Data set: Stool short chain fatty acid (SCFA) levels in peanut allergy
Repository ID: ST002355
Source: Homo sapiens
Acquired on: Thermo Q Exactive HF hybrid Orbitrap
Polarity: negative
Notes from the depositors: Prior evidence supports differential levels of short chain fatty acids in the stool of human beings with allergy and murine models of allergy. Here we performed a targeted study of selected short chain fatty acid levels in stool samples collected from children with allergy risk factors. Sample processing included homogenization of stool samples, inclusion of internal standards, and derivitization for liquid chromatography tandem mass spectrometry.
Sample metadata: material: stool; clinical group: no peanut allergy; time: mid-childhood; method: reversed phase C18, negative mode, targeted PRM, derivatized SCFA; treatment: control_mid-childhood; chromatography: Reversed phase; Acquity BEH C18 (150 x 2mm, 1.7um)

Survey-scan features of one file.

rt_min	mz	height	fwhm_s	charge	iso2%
8.00	229.1319	2.1e4	2	-	-
8.00	163.8967	1.9e4	34	-	-
8.01	242.8762	6.4e3	6	-	-
8.01	184.9499	4.6e3	2	-	-
8.01	363.0955	1.5e4	3	-	-
8.01	336.0764	1.4e4	2	-	-
8.01	180.9296	1.2e4	9	-	-
8.01	314.8745	9.0e3	18	-	-
8.01	307.1418	8.0e3	2	-	-
8.01	235.8622	1.4e4	9	-	-
8.01	346.1052	1.2e4	2	-	-
8.01	182.9213	1.1e4	5	-	-
8.01	210.0406	6.4e3	9	-	-
8.01	198.0405	5.3e3	2	-	-
8.02	174.9977	2.0e4	2	-	-
8.02	246.8866	1.7e4	54	-	-
8.03	368.0871	1.6e4	3	-	-
8.04	367.9072	1.6e4	2	-	-
8.04	361.9986	2.4e4	5	-	-
8.06	225.5724	2.6e4	3	-	-
8.06	351.9698	2.5e4	6	-	-
8.06	395.0206	2.4e4	4	-	-
8.07	154.9954	2.6e4	6	-	-
8.07	332.0273	2.5e4	5	-	-
8.07	263.1572	1.8e4	4	-	-
8.07	181.0156	1.8e4	6	-	-
8.07	209.1120	1.8e4	5	-	-
8.08	403.8793	1.9e4	7	-	-
8.09	448.2038	2.4e4	1	-	-
8.09	224.5663	1.8e4	2	-	-
8.10	174.9140	2.6e4	8	-	-
8.10	271.9215	2.6e4	4	-	-
8.10	226.9179	2.0e4	6	-	-
8.10	196.9407	1.5e4	4	-	-
8.10	200.9978	1.4e4	2	-	-
8.10	180.9289	1.2e4	4	-	-
8.10	215.0096	2.4e4	1	-	-
8.10	171.0657	1.3e4	3	-	-
8.11	246.8867	1.8e4	3	-	-
8.11	321.9044	1.3e4	2	-	-
8.11	248.9191	1.3e4	3	-	-
8.11	241.8827	1.3e4	2	-	-
8.11	187.9414	1.1e4	3	-	-
8.11	181.9171	1.1e4	3	-	-
8.11	252.9037	2.4e4	49	-	-
8.11	247.9238	2.3e4	3	-	-
8.11	205.8395	1.2e4	2	-	-
8.11	217.8657	1.2e4	2	-	-
8.11	280.0942	1.0e4	1	-	-
8.11	255.9221	1.0e4	1	-	-
8.11	495.8473	9.7e3	3	-	-
8.11	277.9147	9.0e3	3	-	-
8.11	172.9820	8.0e3	2	-	-
8.11	242.8755	7.0e3	2	-	-
8.12	163.8967	1.8e4	4	-	-
8.12	215.8685	1.8e4	3	-	-
8.12	265.8901	1.3e4	3	-	-
8.12	279.9551	1.2e4	3	-	-
8.12	189.9207	1.1e4	3	-	-
8.12	343.9066	2.7e4	70	-	-
8.12	374.9072	2.6e4	5	-	-
8.12	317.0566	1.7e4	3	-	-
8.12	370.8872	1.4e4	3	-	-
8.12	292.1286	1.0e4	1	-	-
8.12	314.8745	9.6e3	2	-	-
8.12	294.8855	9.6e3	2	-	-
8.12	309.8568	8.8e3	2	-	-
8.12	182.8962	8.5e3	2	-	-
8.12	165.8938	7.8e3	1	-	-
8.12	222.8863	6.1e3	2	-	-
8.12	389.8926	5.9e3	1	-	-
8.12	207.9838	5.7e3	2	-	-
8.13	265.1094	2.2e4	3	-	-
8.13	420.8420	2.1e4	5	-	-
8.13	256.9555	2.0e4	5	-	-
8.13	327.9745	1.5e4	3	-	-
8.13	413.8901	1.4e4	2	-	-
8.13	199.8990	1.0e4	2	-	-
8.13	182.9455	9.8e3	2	-	-
8.13	174.8866	9.4e3	4	-	-
8.13	154.9180	9.4e3	2	-	-
8.13	249.9196	7.6e3	2	-	-
8.13	284.9322	7.3e3	1	-	-
8.13	201.9060	7.2e3	2	-	-
8.13	214.8920	7.2e3	1	-	-
8.13	489.8716	6.9e3	1	-	-
8.13	411.8556	6.7e3	2	-	-
8.13	160.9348	6.2e3	1	-	-
8.13	482.8780	5.1e3	2	-	-
8.13	396.8918	1.9e4	5	-	-
8.13	228.1256	1.6e4	2	-	-
8.13	308.9167	1.4e4	4	-	-
8.13	252.9967	1.1e4	3	-	-
8.13	282.9540	8.5e3	2	-	-
8.13	311.1693	6.7e3	1	-	-
8.13	363.8702	6.2e3	2	-	-
8.13	168.9197	5.6e3	1	-	-
8.13	240.9110	1.9e4	3	-	-
8.13	283.9137	1.7e4	4	-	-
8.13	162.0190	1.6e4	4	-	-
8.13	250.9648	1.4e4	2	-	-
8.13	339.9118	1.1e4	2	-	-
8.13	221.9033	9.2e3	3	-	-
8.13	162.8928	6.7e3	2	-	-
8.13	430.8628	5.8e3	2	-	-
8.14	244.9856	1.7e4	5	-	-
8.14	180.8992	2.5e4	5	-	-
8.14	302.8995	1.9e4	4	-	-
8.14	277.8771	9.9e3	2	-	-
8.14	165.0186	8.1e3	3	-	-
8.15	488.8950	1.9e4	2	-	-
8.15	235.9901	1.6e4	4	-	-
8.15	159.9787	1.6e4	4	-	-
8.15	385.9394	1.4e4	2	-	-
8.15	371.0390	1.4e4	1	-	-
8.16	255.0643	2.2e4	4	-	-
8.16	328.0363	2.0e4	1	-	-
8.16	174.9966	2.7e4	16	-	-
8.16	362.8760	2.7e4	6	-	-
8.16	361.9986	2.3e4	6	-	-
8.17	171.0269	2.6e4	86	-	-
8.17	304.1433	2.5e4	5	-	-
8.17	289.1005	2.3e4	3	-	-
8.17	317.0040	2.1e4	4	-	-
8.18	260.0779	2.5e4	5	-	-
8.18	174.9140	2.4e4	7	-	-
8.18	355.0659	1.9e4	4	-	-
8.18	263.1571	1.6e4	4	-	-
8.18	164.9282	1.5e4	3	-	-
8.18	329.1552	2.2e4	5	-	-
8.18	385.9397	2.0e4	3	-	-
8.18	225.5724	2.0e4	4	-	-
8.19	298.9439	2.5e4	29	-	-
8.19	186.9291	2.5e4	33	-	-
8.19	436.8779	1.8e4	62	-	-
8.20	420.9076	2.1e4	7	-	-
8.20	324.0141	1.7e4	3	-	-
8.21	187.0972	2.6e4	20	-	-
8.21	286.0879	2.4e4	3	-	-
8.21	182.9769	2.2e4	63	-	-
8.21	182.9210	1.2e4	3	-	-
8.22	356.9828	1.3e4	1	-	-
8.22	180.9287	1.0e4	4	-	-
8.22	352.9200	9.4e3	4	-	-
8.22	181.9315	2.1e4	60	-	-
8.22	200.9978	1.9e4	6	-	-
8.22	248.9190	1.1e4	18	-	-
8.22	481.8777	7.9e3	8	-	-
8.23	176.8167	1.5e4	11	-	-
8.23	437.8491	1.2e4	26	-	-
8.23	250.1452	1.1e4	53	-	-
8.23	304.0130	9.7e3	2	-	-
8.23	196.9466	9.1e3	12	-	-
8.23	193.9318	9.1e3	2	-	-
8.23	205.0116	8.8e3	2	-	-
8.23	325.9069	8.6e3	2	-	-
8.23	388.8744	8.6e3	21	-	-
8.23	210.0406	8.2e3	8	-	-
8.23	219.9312	6.4e3	59	-	-
8.23	325.9937	1.5e4	3	-	-
8.23	230.8871	1.3e4	54	-	-
8.23	288.9538	1.2e4	27	-	-
8.23	201.1130	1.2e4	10	-	-
8.23	182.8962	1.1e4	5	-	-
8.23	255.9222	8.4e3	60	-	-
8.23	154.8978	7.7e3	40	-	-
8.23	232.9981	7.6e3	5	-	-
8.23	243.0110	7.5e3	8	-	-
8.24	240.9111	1.6e4	60	-	-
8.24	294.9855	1.1e4	2	-	-
8.24	366.9314	8.2e3	7	-	-
8.24	207.9186	7.3e3	27	-	-
8.24	324.8593	6.4e3	13	-	-
8.24	320.9772	2.4e4	3	-	-
8.24	197.9399	1.2e4	27	-	-
8.24	339.9098	8.7e3	8	-	-
8.24	377.8445	8.1e3	13	-	-
8.24	199.0021	7.2e3	21	-	-
8.24	207.8766	5.7e3	2	-	-
8.24	159.8932	4.9e3	3	-	-
8.25	242.8749	5.9e3	4	-	-
8.25	298.8878	5.5e3	40	-	-
8.25	498.8495	5.4e3	2	-	-
8.25	254.9419	5.1e3	4	-	-
8.26	247.9240	2.0e4	60	-	-
8.26	265.8903	1.5e4	60	-	-
8.26	277.8772	1.1e4	60	-	-
8.26	255.0700	6.1e3	7	-	-
8.26	172.9291	5.3e3	3	-	-
8.26	271.9214	2.2e4	61	-	-
8.26	354.9579	8.0e3	30	-	-
8.26	162.8928	7.8e3	37	-	-
8.26	266.9243	1.7e4	59	-	-
8.26	205.8395	1.6e4	58	-	-
8.26	307.8911	1.5e4	60	-	-
8.26	204.9665	1.1e4	47	-	-
8.26	191.9315	8.8e3	46	-	-
8.26	384.8632	5.2e3	3	-	-
8.26	422.9457	4.9e3	2	-	-
8.27	180.9230	2.4e4	4	-	-
